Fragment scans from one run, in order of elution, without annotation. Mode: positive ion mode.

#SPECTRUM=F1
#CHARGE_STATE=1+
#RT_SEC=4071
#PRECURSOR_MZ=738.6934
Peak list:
{255.2268, 6}
{269.1592, 18}
{283.2283, 15}
{297.2160, 51}
{311.2715, 23}
{325.2567, 31}
{339.3054, 11}
{353.4205, 14}
{367.4473, 8}
{381.3678, 5}
{423.4243, 18}
{437.5012, 12}
{439.4254, 13}
{451.4733, 39}
{465.4775, 40}
{467.5056, 19}
{479.5277, 60}
{481.4634, 7}
{493.4916, 45}
{495.5696, 29}
{507.5292, 28}
{521.5620, 23}
{523.5270, 60}
{549.5872, 11}
{551.5835, 6}
{577.5953, 11}
{605.6404, 5}
{679.5495, 5}
{680.6833, 11}
{681.6450, 17}
{682.6208, 100}
{702.7038, 5}
{703.6293, 9}
{719.8181, 10}
{720.9471, 49}
{721.7327, 88}

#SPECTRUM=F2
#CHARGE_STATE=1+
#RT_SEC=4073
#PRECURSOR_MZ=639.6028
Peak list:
{144.9933, 8}
{155.0607, 5}
{158.0521, 6}
{159.0844, 6}
{173.0396, 35}
{174.0708, 16}
{201.0933, 100}
{202.0930, 45}
{203.1449, 5}
{219.1052, 9}
{220.1742, 4}
{243.1531, 8}
{283.3341, 8}
{338.3943, 3}
{356.4157, 3}
{535.6095, 18}
{580.6545, 5}
{581.5211, 4}
{582.6165, 6}
{584.5718, 4}
{596.8528, 4}
{604.8307, 6}
{605.6760, 3}
{622.6074, 43}
{623.6080, 63}

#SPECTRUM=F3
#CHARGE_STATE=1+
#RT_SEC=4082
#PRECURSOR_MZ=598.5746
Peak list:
{129.0065, 10}
{142.9986, 3}
{493.5847, 22}
{507.5897, 100}
{521.6071, 25}
{580.6430, 7}
{581.5689, 8}

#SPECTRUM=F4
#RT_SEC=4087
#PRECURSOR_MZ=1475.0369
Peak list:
{576.6893, 15}
{601.6016, 6}
{604.8944, 10}
{745.5715, 9}
{746.5388, 9}
{849.6902, 7}
{850.8967, 7}
{853.3218, 26}
{854.5869, 60}
{855.6307, 16}
{867.3652, 11}
{871.5455, 84}
{872.6526, 55}
{873.7158, 32}
{874.7087, 28}
{875.6121, 9}
{876.6193, 10}
{879.6719, 9}
{880.5938, 9}
{881.6580, 64}
{882.6722, 46}
{898.7479, 13}
{899.8213, 100}
{900.7006, 67}
{994.7012, 8}
{1130.0533, 6}
{1159.2517, 8}
{1192.9852, 9}
{1384.6882, 7}
{1385.3213, 11}
{1413.5367, 14}
{1415.3665, 14}
{1431.3306, 7}
{1433.4780, 8}
{1456.5215, 11}
{1457.3660, 42}

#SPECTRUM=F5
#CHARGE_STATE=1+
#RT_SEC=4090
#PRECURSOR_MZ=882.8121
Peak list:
{183.9814, 44}
{213.1227, 10}
{423.4725, 27}
{441.3682, 62}
{451.5363, 64}
{455.3544, 14}
{465.5522, 20}
{469.4028, 41}
{479.5699, 100}
{497.4276, 11}
{579.5733, 12}
{580.6757, 30}
{581.5367, 31}
{582.5510, 10}
{583.6416, 11}
{605.6321, 18}
{606.6639, 68}
{607.6568, 87}
{665.6360, 18}
{679.7482, 11}
{693.5931, 30}
{707.7000, 35}
{721.6802, 23}
{735.7398, 15}
{749.7665, 28}
{763.7230, 31}
{777.8426, 34}
{792.8869, 46}
{795.2572, 10}
{822.7780, 24}
{823.7037, 26}
{824.7576, 19}
{847.9733, 18}
{864.3686, 39}
{865.0521, 58}
{865.8065, 68}

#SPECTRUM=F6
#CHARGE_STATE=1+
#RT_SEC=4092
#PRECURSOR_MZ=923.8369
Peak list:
{439.5350, 4}
{495.5157, 5}
{522.5895, 4}
{523.5903, 6}
{552.6669, 52}
{553.6928, 100}
{554.6812, 20}
{593.4786, 4}
{594.7161, 5}
{608.6580, 4}
{636.7176, 5}
{640.4840, 4}
{641.4976, 6}
{649.6246, 5}
{650.7601, 4}
{664.7602, 5}
{678.7938, 5}
{692.7493, 4}
{706.8232, 5}
{734.7905, 4}
{748.7450, 5}
{762.8648, 4}
{792.8952, 4}
{835.1293, 4}
{836.0694, 9}
{838.7632, 13}
{849.8077, 4}
{862.1610, 7}
{863.8744, 12}
{864.9417, 7}
{865.8691, 15}
{867.9896, 4}
{888.0194, 4}
{904.9520, 13}
{905.9570, 48}
{906.9055, 19}

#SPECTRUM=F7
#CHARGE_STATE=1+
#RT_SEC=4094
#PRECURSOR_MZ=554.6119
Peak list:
{296.6133, 28}
{297.5658, 33}
{535.8962, 100}

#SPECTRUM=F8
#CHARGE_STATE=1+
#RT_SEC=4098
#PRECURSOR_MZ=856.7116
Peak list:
{183.9987, 100}
{592.6433, 3}
{796.8189, 5}
{797.8550, 5}
{798.8489, 4}
{837.9966, 8}
{838.9725, 14}

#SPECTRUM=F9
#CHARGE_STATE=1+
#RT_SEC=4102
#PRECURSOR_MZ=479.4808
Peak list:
{387.3688, 4}
{405.4305, 16}
{407.4442, 4}
{425.4467, 100}
{461.4443, 7}

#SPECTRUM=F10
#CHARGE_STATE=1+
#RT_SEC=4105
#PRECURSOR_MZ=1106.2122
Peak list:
{296.3315, 4}
{297.3349, 3}
{552.6086, 48}
{553.6115, 100}
{554.6142, 54}

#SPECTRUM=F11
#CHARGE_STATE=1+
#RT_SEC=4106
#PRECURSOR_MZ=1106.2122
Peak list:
{552.7674, 61}
{553.7089, 100}
{554.6572, 41}

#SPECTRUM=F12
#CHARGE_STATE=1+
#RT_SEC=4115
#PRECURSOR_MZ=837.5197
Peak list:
{340.0394, 17}
{445.5115, 63}
{463.5178, 100}
{820.3914, 10}

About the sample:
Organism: Homo sapiens
Acquired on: LTQ Orbitrap Velos
This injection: time: 18 hours; treatment: MERS-CoV expressing RFP infection; method: lipidomics, positive mode; material: Calu-3 2B4 cells
Data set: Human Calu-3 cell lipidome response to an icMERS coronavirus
